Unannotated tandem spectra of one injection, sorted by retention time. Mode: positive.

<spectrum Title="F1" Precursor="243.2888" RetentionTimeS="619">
<x>85.1078 90.9781 99.1089 106.9523 107.9684 136.0739 158.0632 158.9673 172.1162 175.0034 184.8898 200.1227 241.1116 241.2940 243.2864</x>
<int>39 28 17 19 100 14 16 19 17 14 16 15 15 14 93</int>
</spectrum>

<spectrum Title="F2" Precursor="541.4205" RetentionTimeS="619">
<x>80.9476 137.1287 140.9807 164.9281 169.0001 173.0691 184.8902 200.9549 216.8999 224.8774 225.0080 232.1038 256.2458 270.9794 282.2849 283.2757 287.1964 288.2061 289.1855 337.1929 376.8666 404.9299 409.0660 472.9501 538.5427 539.3102 539.4232 541.4208</x>
<int>2 2 3 2 3 3 2 5 2 2 2 5 2 3 5 2 35 8 3 3 2 2 2 4 4 7 2 100</int>
</spectrum>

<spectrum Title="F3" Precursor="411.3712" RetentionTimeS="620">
<x>86.1071 101.0699 163.1508 173.0942 177.0946 184.1469 186.1168 187.1228 188.1324 199.1267 200.1308 201.1376 202.1357 207.0750 213.1436 245.1562 275.1258 277.1357 343.9072 353.1971 363.1128 382.0393 382.3379 398.7877 404.7516 409.1632 409.2096 411.3745</x>
<int>3 2 2 2 3 2 7 11 8 9 3 7 3 3 2 2 2 4 2 3 2 3 4 2 2 2 2 100</int>
</spectrum>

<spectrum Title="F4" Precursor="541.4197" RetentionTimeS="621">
<x>90.9781 101.0728 132.9863 200.9497 204.0316 209.0535 221.0748 226.9511 268.9877 270.9795 282.2793 283.2809 287.1971 288.2000 299.2011 329.3061 336.9256 376.1181 385.9931 407.1193 472.9052 497.4135 521.5224 536.4640 538.5070 539.2970 539.4271 541.4184</x>
<int>10 7 11 24 7 9 7 11 8 7 12 12 63 10 7 8 18 11 7 7 6 8 8 7 9 7 7 100</int>
</spectrum>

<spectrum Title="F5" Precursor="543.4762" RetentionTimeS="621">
<x>158.9660 191.0185 200.9501 226.8962 226.9517 256.2643 268.9430 270.9791 280.2676 283.2815 287.1951 288.1922 299.1996 304.9779 308.9519 309.0255 325.0261 329.3233 336.9263 336.9853 343.2220 405.0657 472.9619 540.5290 540.9025 541.2804 541.4196 543.4752</x>
<int>7 9 7 5 17 7 5 8 9 7 20 5 12 5 6 7 7 5 14 10 7 6 6 13 6 8 69 100</int>
</spectrum>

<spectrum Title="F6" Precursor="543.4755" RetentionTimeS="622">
<x>90.9746 158.9653 217.0487 226.9456 265.1770 268.9446 270.9793 271.0106 272.9726 282.9583 285.2945 287.1932 299.1891 311.2985 336.9009 341.0749 372.9529 389.2602 391.9096 404.0204 409.1675 460.8941 540.1008 541.3599 541.4231 541.4827 541.5483 543.4772</x>
<int>8 4 3 4 3 4 3 4 3 3 5 5 5 3 3 4 3 3 3 4 4 4 4 4 16 3 3 100</int>
</spectrum>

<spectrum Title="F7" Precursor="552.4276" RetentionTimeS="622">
<x>119.0849 121.1030 135.0817 159.1181 197.1296 203.1919 205.1620 213.1377 287.1919 298.3509 299.3503 472.3615 473.3723 550.4412 550.5206 550.6292</x>
<int>2 2 2 2 2 2 8 2 7 6 3 3 2 2 2 100</int>
</spectrum>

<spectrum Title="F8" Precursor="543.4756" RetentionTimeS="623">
<x>90.9777 140.9094 172.9844 192.1164 200.9304 200.9574 226.9555 227.9557 236.8601 267.1202 268.9674 270.2807 285.2271 290.9704 336.9254 338.0073 341.2032 356.0880 405.8885 406.9552 408.1690 476.9382 499.0276 534.0554 540.2889 540.5444 541.4142 543.4781</x>
<int>6 4 4 4 4 10 4 4 4 4 4 4 4 3 6 5 4 5 3 3 4 3 3 3 4 5 15 100</int>
</spectrum>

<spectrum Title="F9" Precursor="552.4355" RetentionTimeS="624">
<x>90.9763 205.1586 287.1974 298.3504 550.5280 550.6284 550.6966 550.9052</x>
<int>3 3 3 11 4 100 2 2</int>
</spectrum>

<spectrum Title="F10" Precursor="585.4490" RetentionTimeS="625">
<x>90.9730 131.0089 133.0634 158.9643 215.1533 226.9529 233.9129 242.8967 243.9470 251.0305 263.9546 276.9489 282.2832 315.1854 315.2258 316.9738 318.9820 379.9153 517.4645 518.4663 519.4756 537.5477 546.9796 582.3536 582.8720 583.2961 583.3677 583.8847</x>
<int>6 7 6 8 7 23 7 7 8 9 19 9 23 6 11 9 9 6 100 36 9 20 6 24 25 10 13 8</int>
</spectrum>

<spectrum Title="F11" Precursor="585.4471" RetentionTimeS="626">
<x>90.9771 132.9919 158.9640 195.9701 226.9524 233.0183 243.9535 255.9296 263.9623 281.2948 282.2791 283.2380 283.2832 300.1994 318.1280 338.9357 379.9136 385.1618 438.3078 515.3231 517.2861 517.4592 518.4642 537.5347 546.9185 559.3782 582.3739 582.8805</x>
<int>6 3 3 4 13 4 5 5 4 4 8 5 6 6 4 4 4 3 3 5 4 100 50 7 4 8 9 11</int>
</spectrum>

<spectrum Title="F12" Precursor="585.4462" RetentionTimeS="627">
<x>90.9740 140.8308 161.0091 209.0606 226.9499 245.1138 263.9592 271.1999 313.2165 321.2284 351.1039 362.9235 401.1974 420.8903 443.2296 517.2059 517.3813 517.4590 518.4749 519.4727 541.4452 544.0157 545.0185 582.3694 582.8276 582.8770 583.3770 583.9127</x>
<int>22 10 11 7 20 8 18 10 11 11 8 11 8 9 8 9 10 100 28 37 9 9 9 14 8 23 7 13</int>
</spectrum>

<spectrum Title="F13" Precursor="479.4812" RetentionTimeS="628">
<x>97.0990 122.0305 135.1183 139.1107 171.1441 219.2070 226.9393 237.2191 238.2283 251.1221 255.2353 284.9149 293.1281 315.2051 345.2391 361.0960 366.0031 389.1201 400.1503 411.1863 412.9145 413.0016 419.2368 424.3489 436.9767 477.2886 477.4075 477.4831</x>
<int>21 28 40 47 46 42 22 34 25 27 100 24 21 29 32 30 31 23 25 21 24 35 25 20 40 25 40 26</int>
</spectrum>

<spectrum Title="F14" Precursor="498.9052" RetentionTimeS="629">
<x>85.0963 90.9769 149.1314 157.1187 158.9663 181.1597 203.0648 219.2089 220.2093 226.9527 228.9601 237.2237 243.1266 255.2325 260.2201 273.1932 273.2482 293.9594 294.9430 333.8081 360.1463 362.8453 362.9318 372.1619 480.4845 496.4299 496.7070 496.9756</x>
<int>5 22 7 5 33 9 4 5 5 100 4 22 4 9 9 7 4 4 11 4 5 5 18 4 7 7 6 4</int>
</spectrum>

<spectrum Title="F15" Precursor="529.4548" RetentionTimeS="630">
<x>90.9769 101.0670 120.9847 122.9810 158.9589 159.9635 184.8918 213.0305 226.9545 227.9604 235.0136 242.9187 256.9614 259.9971 294.2787 294.9387 295.1323 296.8635 300.0003 323.1745 326.9870 329.1832 353.1482 353.8828 438.9981 454.7042 526.3564 527.2734</x>
<int>9 3 3 3 12 4 3 3 100 5 4 3 3 3 3 10 4 3 3 3 4 4 3 3 3 3 3 3</int>
</spectrum>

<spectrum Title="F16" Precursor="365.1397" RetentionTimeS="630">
<x>90.9761 92.9708 104.0079 157.0821 158.9651 159.9645 161.0204 181.0885 226.9538 259.0429 291.1182 294.9349 298.9657 314.9128 348.9714 363.1613 365.1380</x>
<int>54 6 8 7 78 5 13 8 92 7 6 5 8 5 5 6 100</int>
</spectrum>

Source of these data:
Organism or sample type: Homo sapiens
Acquired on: impact
Preparation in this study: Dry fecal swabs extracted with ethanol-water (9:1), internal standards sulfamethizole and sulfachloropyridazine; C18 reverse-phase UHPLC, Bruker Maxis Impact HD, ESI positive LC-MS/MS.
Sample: extract: ethanol-water (9:1); material: feces; method: C18 reverse phase, ESI positive, Maxis Impact HD; time: day 18; clinical group: healthy
Project: Malawi Legume Study
